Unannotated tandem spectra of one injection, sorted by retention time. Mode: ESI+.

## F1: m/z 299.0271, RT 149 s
81.069 <13>
93.035 <10>
95.083 <7>
105.034 <8>
113.062 <8>
116.029 <7>
117.059 <6>
120.042 <14>
123.076 <9>
145.127 <9>
165.819 <13>
172.948 <8>
175.061 <8>
184.007 <50>
189.161 <6>
197.112 <6>
211.988 <5>
215.021 <9>
219.029 <10>
228.062 <6>
230.133 <8>
237.062 <10>
241.109 <6>
246.978 <6>
248.085 <6>
249.997 <6>
254.740 <20>
257.243 <9>
261.066 <10>
299.024 <100>

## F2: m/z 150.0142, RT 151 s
77.038 <9>
80.992 <9>
84.960 <7>
92.024 <11>
94.029 <9>
105.033 <100>
108.960 <10>
109.097 <10>
110.069 <8>
117.000 <14>
131.027 <11>
132.006 <9>
133.123 <13>

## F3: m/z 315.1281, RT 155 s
105.032 <11>
106.037 <2>
149.058 <100>
150.065 <11>
185.125 <3>

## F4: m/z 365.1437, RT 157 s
83.052 <100>
105.035 <73>
194.982 <59>
204.050 <49>
205.073 <49>
219.056 <51>
223.121 <57>
225.060 <46>
226.949 <54>
245.076 <97>
279.078 <46>
302.091 <59>
306.924 <59>
311.029 <65>
316.049 <59>
345.079 <59>
353.117 <59>

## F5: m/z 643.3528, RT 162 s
149.055 <6>
212.967 <6>
215.022 <6>
233.000 <10>
273.005 <7>
315.120 <5>
322.238 <9>
329.162 <6>
338.105 <5>
354.916 <8>
356.048 <5>
358.880 <6>
382.890 <8>
403.003 <6>
418.936 <6>
419.508 <7>
434.173 <7>
443.010 <6>
457.130 <6>
469.055 <7>
472.160 <5>
475.041 <5>
476.382 <5>
499.474 <9>
501.085 <6>
507.079 <5>
517.668 <8>
519.444 <6>
522.791 <6>
539.072 <5>
552.747 <8>
555.983 <5>
582.014 <6>
609.007 <8>
623.385 <6>
643.349 <100>

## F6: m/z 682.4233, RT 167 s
89.054 <7>
89.105 <7>
91.063 <7>
133.093 <13>
160.075 <13>
215.029 <12>
227.165 <9>
232.934 <7>
325.185 <7>
337.104 <100>
338.112 <17>
352.026 <7>
365.088 <9>
365.136 <95>
366.089 <8>
366.136 <50>
368.145 <10>
389.092 <8>
405.012 <9>
472.455 <12>
477.125 <12>
486.968 <8>
493.419 <9>
513.216 <8>
520.986 <11>
538.126 <9>
540.840 <9>
542.955 <9>
550.548 <9>
615.186 <8>
622.029 <8>
624.227 <8>
661.717 <10>
665.388 <9>
680.331 <10>
682.423 <29>

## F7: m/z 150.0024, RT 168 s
105.031 <100>
106.040 <19>
109.078 <21>
110.011 <14>
119.021 <37>
122.018 <23>
147.000 <23>

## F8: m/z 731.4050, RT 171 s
168.165 <6>
204.083 <10>
249.113 <9>
250.019 <8>
267.077 <8>
279.012 <6>
282.974 <8>
300.875 <8>
303.138 <6>
315.187 <4>
337.113 <4>
341.951 <8>
346.208 <5>
358.855 <7>
410.051 <6>
426.933 <6>
430.840 <6>
446.949 <5>
449.298 <6>
456.884 <9>
469.025 <6>
483.129 <8>
490.020 <4>
500.377 <5>
520.687 <6>
521.918 <5>
523.965 <6>
554.898 <6>
610.008 <6>
622.018 <7>
662.932 <5>
671.442 <8>
678.047 <5>
693.037 <5>
710.417 <12>
731.398 <100>

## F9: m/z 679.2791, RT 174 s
210.079 <8>
211.065 <7>
211.169 <7>
217.170 <12>
229.100 <8>
243.098 <11>
251.149 <8>
259.059 <8>
309.195 <8>
335.114 <6>
337.109 <71>
338.108 <16>
339.108 <8>
341.011 <9>
365.137 <100>
366.103 <9>
366.146 <22>
367.142 <12>
368.029 <7>
372.019 <7>
382.906 <9>
414.018 <9>
423.145 <8>
470.498 <9>
490.545 <7>
490.831 <9>
491.506 <7>
495.433 <9>
507.755 <8>
515.112 <7>
533.078 <7>
538.983 <9>
544.157 <11>
588.925 <6>
627.647 <7>
648.323 <8>

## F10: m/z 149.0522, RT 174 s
90.902 <8>
105.005 <10>
105.034 <100>
106.037 <11>
107.945 <7>
108.984 <11>
113.963 <8>
146.064 <11>

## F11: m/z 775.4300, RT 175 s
101.057 <6>
164.058 <6>
208.034 <9>
252.085 <8>
337.107 <7>
400.845 <6>
444.012 <8>
444.123 <9>
451.960 <7>
455.934 <11>
457.228 <11>
467.819 <11>
470.967 <7>
479.002 <6>
483.020 <6>
490.042 <10>
504.548 <7>
566.209 <9>
582.868 <7>
584.995 <6>
604.914 <7>
605.381 <10>
619.196 <10>
630.892 <6>
649.511 <6>
650.791 <10>
650.974 <9>
659.427 <10>
678.024 <8>
678.461 <10>
684.506 <7>
717.813 <10>
750.891 <9>
771.478 <10>
772.476 <10>
775.432 <100>

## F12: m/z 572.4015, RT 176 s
100.111 <15>
101.115 <3>
185.164 <5>
186.170 <1>
186.912 <1>
199.181 <3>
205.022 <1>
213.159 <7>
213.195 <13>
214.196 <2>
219.135 <2>
220.109 <1>
220.134 <1>
227.183 <2>
241.192 <22>
242.195 <3>
314.133 <1>
314.207 <1>
332.219 <5>
334.181 <1>
338.117 <1>
354.201 <1>
354.274 <17>
355.278 <4>
356.285 <1>
425.340 <1>
445.305 <2>
450.714 <1>
453.342 <14>
454.349 <5>
471.380 <1>
504.559 <1>
516.613 <1>
554.403 <1>
570.446 <1>
572.402 <100>

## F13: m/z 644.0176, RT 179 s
103.122 <36>
130.061 <71>
149.058 <42>
184.034 <60>
223.115 <64>
229.146 <51>
238.975 <71>
278.042 <76>
297.880 <89>
300.879 <51>
327.135 <47>
345.157 <71>
349.170 <64>
355.071 <44>
375.037 <38>
393.076 <51>
398.891 <56>
399.238 <40>
409.070 <38>
420.893 <53>
431.005 <71>
432.289 <38>
454.517 <69>
474.933 <56>
512.608 <49>
530.795 <42>
534.042 <53>
542.025 <100>
543.046 <47>
545.182 <44>
566.129 <84>
577.110 <93>
582.962 <60>
586.500 <76>
603.574 <56>
641.010 <56>

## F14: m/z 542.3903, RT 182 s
100.111 <17>
119.094 <6>
125.030 <5>
152.140 <5>
157.013 <4>
185.163 <8>
186.128 <5>
189.122 <4>
199.178 <6>
213.198 <16>
214.198 <9>
226.149 <5>
227.132 <5>
227.173 <5>
241.191 <51>
242.197 <10>
278.955 <5>
306.998 <4>
321.336 <6>
326.252 <7>
337.105 <6>
343.149 <4>
353.247 <6>
354.274 <30>
355.280 <8>
360.322 <5>
361.916 <5>
366.063 <5>
367.219 <5>
425.354 <6>
427.474 <7>
437.212 <7>
447.509 <5>
453.343 <24>
454.341 <6>
542.397 <100>

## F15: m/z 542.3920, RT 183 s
100.112 <23>
101.121 <3>
120.077 <2>
184.905 <2>
185.145 <2>
185.167 <5>
189.120 <6>
199.182 <4>
213.159 <12>
213.196 <8>
214.173 <2>
215.020 <2>
217.096 <2>
241.190 <30>
242.202 <4>
248.957 <2>
302.205 <7>
303.203 <3>
337.103 <3>
346.945 <2>
354.272 <23>
355.275 <5>
360.982 <4>
363.104 <2>
372.669 <2>
376.051 <3>
412.281 <2>
413.015 <3>
415.280 <2>
453.346 <10>
455.349 <6>
462.231 <2>
477.101 <2>
489.531 <2>
540.393 <3>
542.392 <100>

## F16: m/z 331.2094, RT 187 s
77.040 <5>
81.062 <2>
105.029 <2>
112.073 <2>
149.059 <100>
150.065 <10>
151.063 <2>
181.038 <2>
184.096 <3>
205.026 <3>
211.148 <2>
221.998 <2>
230.998 <4>
244.921 <3>
247.025 <3>
249.183 <3>
259.160 <5>
288.752 <2>
301.024 <2>
307.030 <4>
313.131 <2>
329.203 <5>
331.209 <53>

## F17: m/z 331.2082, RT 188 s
105.033 <11>
149.012 <2>
149.059 <100>
150.062 <8>
185.084 <2>
222.081 <2>
240.933 <2>
280.029 <2>
283.951 <2>
329.196 <9>
331.208 <96>

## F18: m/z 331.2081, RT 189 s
99.860 <2>
105.032 <3>
149.060 <77>
150.063 <3>
207.123 <2>
231.982 <2>
249.045 <2>
273.036 <2>
287.022 <2>
329.198 <8>
331.210 <100>

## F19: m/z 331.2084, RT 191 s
105.035 <4>
128.158 <2>
149.015 <3>
149.059 <100>
150.062 <7>
210.013 <2>
261.058 <2>
313.170 <2>
329.195 <7>
331.208 <64>

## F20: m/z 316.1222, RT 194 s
105.032 <15>
149.059 <100>
150.064 <10>

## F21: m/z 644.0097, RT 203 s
125.077 <10>
149.059 <11>
156.076 <6>
179.096 <6>
190.957 <10>
242.970 <8>
244.967 <5>
291.004 <8>
297.933 <9>
327.144 <6>
331.218 <11>
331.965 <7>
337.103 <13>
341.060 <8>
350.150 <6>
376.292 <10>
378.961 <8>
386.876 <5>
413.297 <8>
416.378 <8>
426.021 <7>
448.885 <7>
464.725 <7>
465.974 <7>
500.075 <7>
504.052 <7>
523.007 <8>
528.972 <10>
551.252 <13>
568.250 <9>
577.960 <7>
596.073 <9>
602.237 <11>
628.934 <6>
642.279 <8>
644.009 <100>

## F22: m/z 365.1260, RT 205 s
99.115 <100>
105.037 <83>
144.030 <46>
148.036 <46>
152.027 <74>
179.111 <71>
190.954 <66>
202.998 <63>
243.100 <66>
260.022 <57>
263.077 <57>
296.853 <54>
297.896 <100>
303.075 <57>
338.212 <71>
345.183 <63>
347.282 <46>
363.027 <54>
363.172 <46>
363.229 <66>

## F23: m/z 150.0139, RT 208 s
90.902 <26>
105.035 <100>
106.038 <24>
128.022 <14>
132.006 <28>
150.014 <55>

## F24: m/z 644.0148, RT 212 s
125.033 <9>
136.078 <9>
141.002 <11>
149.020 <9>
180.116 <8>
180.993 <9>
197.076 <7>
197.121 <7>
200.017 <8>
224.961 <8>
235.133 <9>
240.826 <7>
252.218 <9>
262.954 <10>
294.923 <9>
315.129 <10>
327.068 <7>
332.113 <13>
337.111 <9>
349.045 <7>
366.953 <10>
378.024 <11>
414.304 <8>
424.032 <7>
492.509 <7>
500.971 <7>
503.976 <7>
517.457 <9>
523.531 <8>
523.975 <9>
529.000 <9>
531.381 <8>
540.834 <10>
641.007 <8>
641.348 <17>
644.008 <100>

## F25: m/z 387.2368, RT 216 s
95.086 <35>
116.037 <44>
120.029 <54>
120.082 <60>
124.073 <33>
145.101 <33>
158.997 <42>
159.116 <46>
164.958 <33>
215.023 <100>
223.050 <40>
224.032 <48>
230.124 <58>
238.135 <52>
238.995 <37>
239.180 <62>
250.937 <33>
251.186 <69>
255.165 <35>
257.031 <42>
267.062 <60>
277.192 <37>
287.197 <38>
295.880 <56>
299.022 <48>
303.229 <38>
314.227 <46>
327.231 <67>
327.966 <37>
332.921 <44>
343.871 <42>
362.259 <33>
364.062 <60>
369.020 <56>
369.052 <96>
371.254 <94>

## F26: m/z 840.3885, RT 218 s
207.072 <13>
215.089 <10>
226.137 <12>
253.194 <12>
265.082 <9>
292.130 <10>
330.140 <9>
337.093 <11>
407.052 <11>
429.153 <11>
455.189 <15>
491.277 <10>
538.049 <12>
540.446 <10>
540.764 <11>
567.547 <12>
618.786 <9>
622.024 <10>
640.046 <9>
640.171 <15>
644.660 <11>
647.927 <11>
681.697 <9>
683.216 <9>
703.204 <9>
705.962 <10>
750.339 <14>
757.679 <9>
792.045 <11>
795.912 <9>
830.728 <11>
831.087 <15>
840.386 <100>

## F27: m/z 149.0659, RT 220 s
98.976 <10>
105.035 <100>
120.027 <14>
139.035 <15>

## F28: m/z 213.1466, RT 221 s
82.026 <5>
83.046 <5>
84.961 <8>
107.050 <5>
126.991 <11>
130.966 <5>
136.035 <8>
162.008 <29>
172.974 <7>
185.061 <10>
191.027 <14>
194.087 <7>
195.016 <6>
197.006 <8>
200.056 <10>
203.053 <9>
207.000 <9>
210.958 <9>
211.167 <5>
213.144 <100>

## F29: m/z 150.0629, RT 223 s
104.011 <28>
105.007 <19>
105.035 <100>
105.059 <26>
127.960 <22>
131.087 <19>
132.005 <25>
132.099 <22>
134.064 <22>
137.056 <23>
150.064 <96>

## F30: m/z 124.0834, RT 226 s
102.970 <80>
105.044 <95>
113.955 <100>

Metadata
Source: Homo sapiens
Acquired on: impact
Study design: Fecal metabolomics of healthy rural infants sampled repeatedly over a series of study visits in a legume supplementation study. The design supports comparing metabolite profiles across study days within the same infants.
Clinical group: healthy
Method: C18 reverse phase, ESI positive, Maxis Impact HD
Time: day 0
Material: feces
Extract: ethanol-water (9:1)
Dataset: Malawi Legume Study
Repository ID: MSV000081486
